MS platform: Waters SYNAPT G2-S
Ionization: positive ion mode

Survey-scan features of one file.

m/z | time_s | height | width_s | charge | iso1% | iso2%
136.049 | 94 | 5.3e2 | 28 | - | - | -
139.989 | 94 | 4.3e2 | 28 | - | - | -
236.996 | 94 | 4.3e2 | 20 | - | - | -
332.093 | 94 | 4.2e2 | 20 | - | - | -
309.179 | 94 | 4.2e2 | 28 | - | - | -
140.070 | 98 | 1.5e3 | 48 | - | - | -
322.039 | 98 | 1.2e3 | 20 | - | - | -
429.097 | 98 | 1.1e3 | 12 | - | - | -
243.075 | 98 | 8.1e2 | 20 | - | - | -
155.082 | 98 | 7.7e2 | 12 | - | - | -
159.957 | 98 | 6.3e2 | 44 | - | - | -
117.935 | 98 | 4.6e2 | 36 | - | - | -
206.082 | 107 | 1.5e3 | 50 | - | - | -
130.087 | 107 | 1.5e3 | 12 | - | - | -
158.082 | 107 | 1.2e3 | 21 | - | - | -
124.076 | 110 | 9.9e2 | 17 | - | - | -
226.070 | 115 | 1.6e3 | 20 | - | - | -
240.086 | 115 | 1.5e3 | 29 | - | - | -
413.104 | 115 | 1.5e3 | 20 | - | - | -
286.073 | 115 | 1.4e3 | 45 | - | - | -
178.087 | 115 | 1.3e3 | 20 | - | - | -
183.065 | 115 | 1.1e3 | 54 | - | - | -
283.078 | 115 | 8.4e2 | 29 | - | - | -
222.112 | 118 | 1.6e3 | 15 | - | - | -
199.095 | 118 | 1.4e3 | 24 | - | - | -
441.173 | 122 | 1.5e3 | 46 | - | - | -
253.069 | 122 | 1.5e3 | 29 | - | - | -
215.090 | 122 | 1.4e3 | 29 | - | - | -
183.114 | 122 | 1.3e3 | 17 | - | - | -
437.106 | 122 | 1.3e3 | 29 | - | - | -
162.023 | 122 | 1.1e3 | 37 | - | - | -
123.081 | 127 | 1.2e3 | 37 | - | - | -
223.061 | 127 | 1.1e3 | 41 | - | - | -
227.088 | 135 | 1.5e3 | 46 | - | - | -
233.118 | 135 | 1.4e3 | 74 | - | - | -
151.112 | 135 | 1.0e3 | 79 | - | - | -
235.059 | 135 | 8.8e2 | 25 | - | - | -
419.094 | 147 | 1.5e3 | 20 | - | - | -
153.091 | 147 | 6.3e2 | 34 | - | - | -
318.227 | 151 | 1.6e3 | 25 | - | - | -
293.137 | 151 | 7.6e2 | 29 | - | - | -
237.111 | 151 | 6.1e2 | 20 | - | - | -
423.126 | 156 | 1.2e3 | 36 | - | - | -
469.204 | 156 | 1.0e3 | 66 | - | - | -
399.163 | 156 | 6.8e2 | 17 | - | - | -
107.086 | 159 | 1.6e3 | 61 | - | - | -
135.117 | 159 | 1.4e3 | 41 | - | - | -
371.133 | 159 | 1.0e3 | 37 | - | - | -
253.141 | 159 | 8.0e2 | 57 | - | - | -
453.174 | 164 | 7.9e2 | 57 | - | - | -
207.139 | 168 | 1.6e3 | 41 | - | - | -
161.096 | 168 | 1.0e3 | 66 | - | - | -
163.112 | 168 | 9.2e2 | 52 | - | - | -
175.076 | 173 | 9.4e2 | 40 | - | - | -
201.956 | 173 | 8.4e2 | 130 | - | - | -
251.090 | 176 | 1.6e3 | 25 | - | - | -
329.215 | 176 | 1.4e3 | 37 | - | - | -
323.158 | 176 | 1.2e3 | 35 | - | - | -
268.120 | 176 | 1.0e3 | 29 | - | - | -
245.117 | 176 | 6.6e2 | 37 | - | - | -
235.095 | 180 | 1.6e3 | 37 | - | - | -
384.135 | 180 | 1.5e3 | 32 | - | - | -
401.141 | 180 | 9.2e2 | 17 | - | - | -
363.161 | 180 | 7.7e2 | 54 | - | - | -
125.096 | 180 | 4.9e2 | 33 | - | - | -
123.117 | 180 | 4.8e2 | 76 | - | - | -
311.183 | 184 | 1.5e3 | 13 | - | - | -
427.160 | 184 | 1.0e3 | 45 | - | - | -
219.174 | 184 | 9.1e2 | 28 | - | - | -
175.148 | 184 | 8.2e2 | 69 | - | - | -
407.094 | 184 | 8.1e2 | 20 | - | - | -
217.123 | 184 | 6.2e2 | 40 | - | - | -
187.127 | 184 | 4.8e2 | 189 | - | - | -
467.150 | 188 | 7.2e2 | 20 | - | - | -
252.125 | 188 | 6.7e2 | 33 | - | - | -
199.149 | 188 | 6.2e2 | 28 | - | - | -
269.149 | 193 | 1.5e3 | 21 | - | - | -
203.070 | 193 | 1.0e3 | 49 | - | - | -
147.081 | 193 | 7.4e2 | 25 | - | - | -
407.130 | 196 | 1.6e3 | 23 | - | - | -
207.111 | 196 | 6.6e2 | 41 | - | - | -
103.957 | 196 | 3.2e2 | 20 | - | - | -
210.117 | 201 | 1.4e3 | 28 | - | - | -
173.133 | 201 | 1.4e3 | 25 | - | - | -
457.233 | 201 | 1.2e3 | 15 | - | - | -
147.117 | 201 | 1.2e3 | 15 | - | - | -
149.024 | 201 | 1.1e3 | 15 | - | - | -
211.111 | 201 | 1.0e3 | 20 | - | - | -
173.097 | 201 | 7.7e2 | 48 | - | - | -
217.105 | 201 | 6.4e2 | 117 | - | - | -
183.118 | 201 | 6.3e2 | 23 | - | - | -
185.133 | 201 | 4.3e2 | 33 | - | - | -
327.105 | 205 | 1.2e3 | 28 | - | - | -
253.105 | 205 | 9.7e2 | 15 | - | - | -
209.939 | 205 | 7.6e2 | 99 | - | - | -
259.098 | 205 | 5.5e2 | 35 | - | - | -
205.121 | 205 | 5.4e2 | 68 | - | - | -
245.080 | 205 | 4.9e2 | 56 | - | - | -
229.142 | 208 | 1.5e3 | 32 | - | - | -
473.198 | 208 | 1.3e3 | 33 | - | - | -
427.191 | 208 | 1.2e3 | 28 | - | - | -
181.934 | 208 | 4.9e2 | 172 | - | - | -
449.178 | 213 | 1.6e3 | 20 | - | - | -
371.167 | 213 | 1.0e3 | 52 | - | - | -
447.196 | 213 | 8.4e2 | 33 | - | - | -
145.066 | 213 | 4.5e2 | 61 | - | - | -
152.987 | 213 | 2.2e2 | 41 | - | - | -
463.237 | 216 | 1.5e3 | 20 | - | - | -
177.165 | 216 | 1.1e3 | 21 | - | - | -
239.126 | 216 | 5.7e2 | 23 | - | - | -
113.941 | 216 | 2.6e2 | 20 | - | - | -
225.044 | 221 | 8.3e2 | 20 | - | - | -
231.061 | 221 | 8.0e2 | 20 | - | - | -
401.140 | 221 | 6.8e2 | 36 | - | - | -
317.119 | 221 | 2.8e2 | 60 | - | - | -
149.060 | 224 | 1.3e3 | 33 | - | - | -
136.932 | 224 | 1.0e3 | 173 | - | - | -
192.949 | 224 | 5.5e2 | 61 | - | - | -
267.157 | 224 | 4.5e2 | 36 | - | - | -
195.137 | 224 | 3.8e2 | 40 | - | - | -
111.969 | 224 | 3.0e2 | 20 | - | - | -
407.168 | 229 | 1.6e3 | 12 | - | - | -
193.122 | 229 | 1.4e3 | 41 | - | - | -
349.090 | 229 | 1.4e3 | 12 | - | - | -
231.101 | 229 | 1.2e3 | 20 | - | - | -
268.125 | 229 | 1.2e3 | 12 | - | - | -
445.150 | 229 | 6.8e2 | 36 | - | - | -
235.093 | 229 | 5.1e2 | 16 | - | - | -
156.042 | 229 | 4.8e2 | 36 | - | - | -
161.096 | 233 | 1.2e3 | 33 | - | - | -
269.910 | 233 | 4.2e2 | 64 | - | - | -
455.190 | 233 | 4.0e2 | 25 | - | - | -
101.941 | 233 | 3.8e2 | 92 | - | - | -
179.108 | 233 | 3.0e2 | 23 | - | - | -
165.054 | 236 | 1.5e3 | 28 | - | - | -
223.097 | 236 | 1.4e3 | 15 | - | - | -
309.082 | 236 | 3.1e2 | 40 | - | - | -
137.061 | 241 | 1.6e3 | 20 | - | - | -
443.153 | 241 | 1.4e3 | 33 | - | - | -
189.091 | 241 | 1.4e3 | 41 | - | - | -
423.126 | 241 | 1.3e3 | 40 | - | - | -
215.107 | 241 | 1.1e3 | 20 | - | - | -
421.111 | 241 | 8.2e2 | 32 | - | - | -
263.091 | 241 | 6.5e2 | 23 | - | - | -
426.141 | 241 | 4.8e2 | 28 | - | - | -
505.128 | 241 | 4.5e2 | 20 | - | - | -
247.893 | 241 | 4.1e2 | 132 | - | - | -
281.070 | 241 | 3.7e2 | 23 | - | - | -
509.241 | 241 | 3.6e2 | 16 | - | - | -
117.960 | 241 | 2.9e2 | 76 | - | - | -
199.181 | 244 | 1.4e3 | 20 | - | - | -
191.143 | 244 | 1.1e3 | 31 | - | - | -
173.133 | 244 | 1.1e3 | 23 | - | - | -
142.967 | 244 | 8.6e2 | 234 | - | - | -
277.143 | 244 | 4.6e2 | 53 | - | - | -
229.083 | 244 | 4.6e2 | 48 | - | - | -
261.131 | 244 | 3.6e2 | 68 | - | - | -
102.014 | 244 | 3.2e2 | 60 | - | - | -
159.957 | 249 | 9.4e2 | 97 | - | - | -
399.162 | 249 | 9.0e2 | 28 | - | - | -
180.103 | 249 | 6.5e2 | 69 | - | - | -
235.170 | 252 | 1.2e3 | 25 | - | - | -
469.204 | 252 | 1.1e3 | 23 | - | - | -
471.183 | 252 | 9.8e2 | 20 | - | - | -
489.194 | 252 | 7.3e2 | 36 | - | - | -
135.993 | 252 | 4.1e2 | 56 | - | - | -
139.007 | 257 | 1.6e3 | 15 | - | - | -
435.126 | 257 | 1.4e3 | 20 | - | - | -
151.076 | 257 | 1.3e3 | 28 | - | - | -
182.058 | 257 | 1.1e3 | 36 | - | - | -
423.133 | 257 | 4.0e2 | 44 | - | - | -
335.145 | 257 | 3.0e2 | 28 | - | - | -
515.188 | 257 | 2.6e2 | 20 | - | - | -
473.198 | 261 | 1.4e3 | 28 | - | - | -
397.149 | 261 | 5.0e2 | 43 | - | - | -
171.101 | 261 | 3.2e2 | 140 | - | - | -
144.993 | 264 | 1.1e3 | 106 | - | - | -
121.029 | 269 | 1.2e3 | 16 | - | - | -
455.184 | 269 | 1.0e3 | 12 | - | - | -
237.110 | 269 | 8.0e2 | 12 | - | - | -
413.141 | 269 | 7.3e2 | 36 | - | - | -
235.098 | 272 | 1.5e3 | 33 | - | - | -
133.102 | 272 | 1.5e3 | 21 | - | - | -
177.128 | 272 | 1.5e3 | 16 | - | - | -
405.086 | 272 | 1.4e3 | 40 | - | - | -
189.127 | 272 | 1.3e3 | 12 | - | - | -
109.102 | 272 | 1.3e3 | 28 | - | - | -
157.101 | 272 | 1.3e3 | 16 | - | - | -
141.070 | 272 | 1.2e3 | 25 | - | - | -
115.055 | 272 | 1.1e3 | 16 | - | - | -
121.102 | 272 | 8.8e2 | 20 | - | - | -
185.132 | 272 | 8.7e2 | 28 | - | - | -
263.128 | 272 | 8.3e2 | 23 | - | - | -
171.117 | 272 | 8.2e2 | 32 | - | - | -
203.143 | 272 | 7.7e2 | 36 | - | - | -
139.956 | 272 | 7.6e2 | 28 | - | - | -
173.097 | 272 | 7.2e2 | 32 | - | - | -
179.107 | 272 | 7.1e2 | 25 | - | - | -
237.148 | 272 | 6.1e2 | 44 | - | - | -
151.112 | 272 | 5.7e2 | 23 | - | - | -
154.967 | 272 | 5.0e2 | 81 | - | - | -
339.179 | 272 | 4.7e2 | 28 | - | - | -
175.113 | 277 | 8.6e2 | 25 | - | - | -
219.101 | 277 | 7.6e2 | 44 | - | - | -
209.929 | 277 | 6.5e2 | 180 | - | - | -
251.125 | 277 | 6.4e2 | 64 | - | - | -
192.949 | 277 | 6.2e2 | 87 | - | - | -
442.093 | 277 | 4.4e2 | 20 | - | - | -
125.987 | 281 | 1.5e3 | 254 | - | - | -
137.060 | 281 | 1.4e3 | 16 | - | - | -
223.908 | 281 | 9.6e2 | 88 | - | - | -
233.154 | 281 | 8.0e2 | 20 | - | - | -
221.117 | 281 | 6.6e2 | 104 | - | - | -
193.917 | 281 | 4.4e2 | 144 | - | - | -
235.133 | 285 | 1.5e3 | 23 | - | - | -
450.176 | 285 | 1.1e3 | 25 | - | - | -
112.957 | 285 | 1.0e3 | 221 | - | - | -
354.227 | 285 | 7.6e2 | 36 | - | - | -
297.168 | 285 | 6.1e2 | 25 | - | - | -
486.230 | 285 | 4.6e2 | 23 | - | - | -
193.132 | 285 | 3.4e2 | 76 | - | - | -
411.157 | 285 | 3.0e2 | 56 | - | - | -
453.105 | 289 | 1.3e3 | 28 | - | - | -
147.081 | 289 | 9.7e2 | 28 | - | - | -
567.299 | 289 | 9.7e2 | 12 | - | - | -
459.122 | 289 | 7.8e2 | 23 | - | - | -
110.976 | 289 | 4.3e2 | 59 | - | - | -
430.172 | 289 | 4.0e2 | 24 | - | - | -
145.066 | 289 | 3.5e2 | 16 | - | - | -
158.962 | 292 | 9.4e2 | 204 | - | - | -
110.010 | 292 | 4.7e2 | 76 | - | - | -
553.268 | 292 | 3.4e2 | 31 | - | - | -
454.212 | 292 | 2.6e2 | 48 | - | - | -
227.884 | 292 | 2.2e2 | 36 | - | - | -
126.972 | 297 | 1.3e3 | 177 | - | - | -
179.918 | 297 | 5.8e2 | 132 | - | - | -
191.932 | 297 | 2.8e2 | 33 | - | - | -
307.116 | 300 | 1.4e3 | 35 | - | - | -
245.894 | 300 | 1.0e3 | 137 | - | - | -
191.144 | 300 | 8.3e2 | 31 | - | - | -
213.923 | 300 | 4.7e2 | 64 | - | - | -
293.146 | 300 | 2.7e2 | 36 | - | - | -
218.928 | 305 | 1.2e3 | 177 | - | - | -
191.940 | 305 | 8.7e2 | 92 | - | - | -
250.900 | 305 | 7.5e2 | 148 | - | - | -
184.886 | 305 | 5.8e2 | 48 | - | - | -
214.919 | 305 | 5.4e2 | 59 | - | - | -
269.911 | 305 | 5.2e2 | 43 | - | - | -
223.169 | 305 | 4.4e2 | 28 | - | - | -
288.922 | 305 | 4.2e2 | 48 | - | - | -
124.957 | 305 | 4.2e2 | 36 | - | - | -
289.104 | 308 | 1.3e3 | 20 | - | - | -
191.108 | 308 | 1.2e3 | 20 | - | - | -
180.102 | 308 | 1.2e3 | 16 | - | - | -
443.096 | 308 | 1.1e3 | 20 | - | - | -
236.939 | 308 | 1.1e3 | 168 | - | - | -
305.186 | 308 | 1.0e3 | 16 | - | - | -
457.206 | 308 | 9.5e2 | 64 | - | - | -
114.972 | 308 | 7.9e2 | 205 | - | - | -
196.976 | 308 | 6.7e2 | 28 | - | - | -
285.075 | 308 | 5.3e2 | 23 | - | - | -
131.951 | 308 | 5.2e2 | 112 | - | - | -
345.178 | 308 | 4.8e2 | 20 | - | - | -
327.088 | 308 | 4.1e2 | 31 | - | - | -
214.987 | 308 | 3.9e2 | 28 | - | - | -
371.167 | 313 | 1.2e3 | 20 | - | - | -
130.967 | 313 | 9.6e2 | 168 | - | - | -
341.035 | 313 | 8.7e2 | 20 | - | - | -
167.918 | 313 | 8.4e2 | 79 | - | - | -
309.936 | 313 | 5.5e2 | 41 | - | - | -
545.064 | 313 | 4.2e2 | 23 | - | - | -
286.921 | 313 | 4.2e2 | 48 | - | - | -
245.118 | 313 | 3.6e2 | 15 | - | - | -
357.842 | 313 | 3.1e2 | 56 | - | - | -
231.097 | 313 | 2.1e2 | 31 | - | - | -
280.097 | 313 | 2.1e2 | 36 | - | - | -
411.234 | 313 | 1.8e2 | 20 | - | - | -
385.146 | 317 | 1.3e3 | 24 | 1 | 30 | -
208.944 | 317 | 1.0e3 | 153 | - | - | -
209.940 | 317 | 6.5e2 | 64 | - | - | -
237.935 | 317 | 6.0e2 | 71 | - | - | -
201.887 | 317 | 3.4e2 | 56 | - | - | -
174.128 | 317 | 3.1e2 | 41 | - | - | -
290.860 | 317 | 2.5e2 | 31 | - | - | -
151.923 | 320 | 1.2e3 | 168 | - | - | -
471.220 | 320 | 9.1e2 | 28 | - | - | -
383.133 | 320 | 5.0e2 | 56 | - | - | -
552.278 | 320 | 2.3e2 | 24 | - | - | -
167.056 | 320 | 1.5e2 | 33 | - | - | -
138.991 | 325 | 3.8e2 | 68 | - | - | -
297.167 | 328 | 1.5e3 | 16 | - | - | -
433.186 | 328 | 1.5e3 | 24 | - | - | -
370.224 | 328 | 1.4e3 | 25 | - | - | -
145.930 | 328 | 3.3e2 | 67 | - | - | -
161.133 | 328 | 3.3e2 | 28 | - | - | -
135.993 | 328 | 3.2e2 | 63 | - | - | -
564.819 | 328 | 3.1e2 | 21 | - | - | -
239.059 | 333 | 8.4e2 | 28 | - | - | -
269.913 | 333 | 5.9e2 | 23 | - | - | -
137.097 | 333 | 5.7e2 | 36 | - | - | -
331.208 | 333 | 5.7e2 | 20 | - | - | -
149.060 | 333 | 5.4e2 | 16 | - | - | -
116.952 | 333 | 4.0e2 | 68 | - | - | -
401.177 | 341 | 8.7e2 | 20 | - | - | -
245.078 | 341 | 7.4e2 | 40 | - | - | -
425.142 | 345 | 1.5e3 | 28 | - | - | -
141.959 | 345 | 1.3e3 | 242 | - | - | -
117.935 | 345 | 8.6e2 | 197 | - | - | -
116.975 | 345 | 3.3e2 | 28 | - | - | -
597.299 | 348 | 1.3e3 | 28 | - | - | -
282.222 | 348 | 4.3e2 | 112 | - | - | -
175.149 | 348 | 3.6e2 | 23 | - | - | -
269.137 | 353 | 1.1e3 | 17 | - | - | -
189.092 | 353 | 1.0e3 | 44 | - | - | -
180.103 | 353 | 9.1e2 | 80 | - | - | -
451.196 | 353 | 9.1e2 | 23 | - | - | -
231.102 | 353 | 8.2e2 | 28 | - | - | -
191.144 | 353 | 7.6e2 | 36 | - | - | -
412.166 | 353 | 7.5e2 | 24 | - | - | -
273.166 | 353 | 4.6e2 | 35 | - | - | -
413.176 | 356 | 1.0e3 | 29 | - | - | -
130.051 | 356 | 7.1e2 | 20 | - | - | -
303.195 | 361 | 1.3e3 | 33 | - | - | -
475.196 | 361 | 1.2e3 | 24 | - | - | -
236.169 | 361 | 8.8e2 | 48 | - | - | -
425.178 | 361 | 8.7e2 | 77 | - | - | -
405.153 | 361 | 8.7e2 | 37 | - | - | -
473.178 | 361 | 3.3e2 | 32 | - | - | -
179.066 | 365 | 7.6e2 | 40 | - | - | -
187.112 | 365 | 7.5e2 | 66 | - | - | -
433.148 | 365 | 6.1e2 | 40 | - | - | -
499.214 | 369 | 1.3e3 | 24 | - | - | -
141.019 | 369 | 8.2e2 | 61 | - | - | -
203.070 | 373 | 1.5e3 | 37 | - | - | -
173.133 | 373 | 1.3e3 | 66 | - | - | -
247.095 | 373 | 1.2e3 | 49 | - | - | -
129.070 | 373 | 1.1e3 | 61 | - | - | -
219.138 | 377 | 1.4e3 | 62 | - | - | -
289.216 | 377 | 1.2e3 | 25 | - | - | -
301.181 | 377 | 1.1e3 | 32 | - | - | -
435.166 | 377 | 7.0e2 | 33 | - | - | -
189.128 | 377 | 6.6e2 | 82 | - | - | -
185.115 | 377 | 5.6e2 | 57 | - | - | -
533.234 | 381 | 1.4e3 | 49 | - | - | -
177.128 | 381 | 1.3e3 | 54 | - | - | -
128.063 | 381 | 1.2e3 | 54 | - | - | -
155.086 | 381 | 9.5e2 | 37 | - | - | -
143.086 | 381 | 9.2e2 | 52 | - | - | -
165.070 | 381 | 8.2e2 | 37 | - | - | -
159.081 | 381 | 6.0e2 | 49 | - | - | -
152.062 | 381 | 4.8e2 | 44 | - | - | -
232.997 | 385 | 1.5e3 | 45 | - | - | -
321.169 | 385 | 1.4e3 | 20 | - | - | -
197.133 | 385 | 1.4e3 | 20 | - | - | -
213.164 | 385 | 1.3e3 | 54 | - | - | -
157.102 | 385 | 1.3e3 | 66 | - | - | -
183.118 | 385 | 1.1e3 | 66 | - | - | -
335.148 | 385 | 1.1e3 | 37 | - | - | -
203.143 | 385 | 9.7e2 | 82 | - | - | -
239.164 | 385 | 8.9e2 | 33 | - | - | -
259.132 | 385 | 8.3e2 | 49 | - | - | -
527.246 | 385 | 7.5e2 | 17 | - | - | -
153.069 | 385 | 6.7e2 | 66 | - | - | -
265.179 | 390 | 1.3e3 | 52 | - | - | -
221.154 | 390 | 1.2e3 | 74 | - | - | -
181.086 | 390 | 1.1e3 | 24 | - | - | -
163.112 | 390 | 1.0e3 | 57 | - | - | -
185.133 | 390 | 9.9e2 | 62 | - | - | -
414.269 | 390 | 8.9e2 | 94 | - | - | -
351.176 | 390 | 7.0e2 | 37 | - | - | -
481.203 | 393 | 1.5e3 | 24 | - | - | -
349.199 | 393 | 1.5e3 | 17 | - | - | -
247.170 | 393 | 1.4e3 | 33 | - | - | -
231.138 | 393 | 1.4e3 | 20 | - | - | -
435.160 | 393 | 1.4e3 | 29 | - | - | -
327.197 | 393 | 1.3e3 | 32 | - | - | -
451.158 | 393 | 1.3e3 | 33 | - | - | -
229.159 | 393 | 1.2e3 | 41 | - | - | -
265.143 | 393 | 1.2e3 | 15 | - | - | -
205.123 | 393 | 1.1e3 | 70 | - | - | -
305.136 | 393 | 8.3e2 | 49 | - | - | -
173.097 | 393 | 8.2e2 | 52 | - | - | -
393.225 | 393 | 7.9e2 | 94 | - | - | -
397.184 | 393 | 7.7e2 | 32 | - | - | -
209.134 | 393 | 7.6e2 | 45 | - | - | -
307.152 | 393 | 5.6e2 | 45 | - | - | -
245.154 | 398 | 1.4e3 | 41 | - | - | -
263.163 | 398 | 1.3e3 | 42 | - | - | -
277.179 | 398 | 1.2e3 | 29 | - | - | -
324.216 | 398 | 1.1e3 | 15 | - | - | -
489.176 | 398 | 1.1e3 | 41 | - | - | -
333.205 | 398 | 8.6e2 | 61 | - | - | -
141.070 | 398 | 8.3e2 | 73 | - | - | -
309.168 | 398 | 8.3e2 | 61 | - | - | -
319.152 | 398 | 6.7e2 | 49 | - | - | -
365.195 | 402 | 9.6e2 | 40 | - | - | -
203.180 | 402 | 9.3e2 | 61 | - | - | -
199.148 | 402 | 9.1e2 | 81 | - | - | -
303.158 | 402 | 8.3e2 | 29 | - | - | -
423.201 | 402 | 5.1e2 | 20 | - | - | -
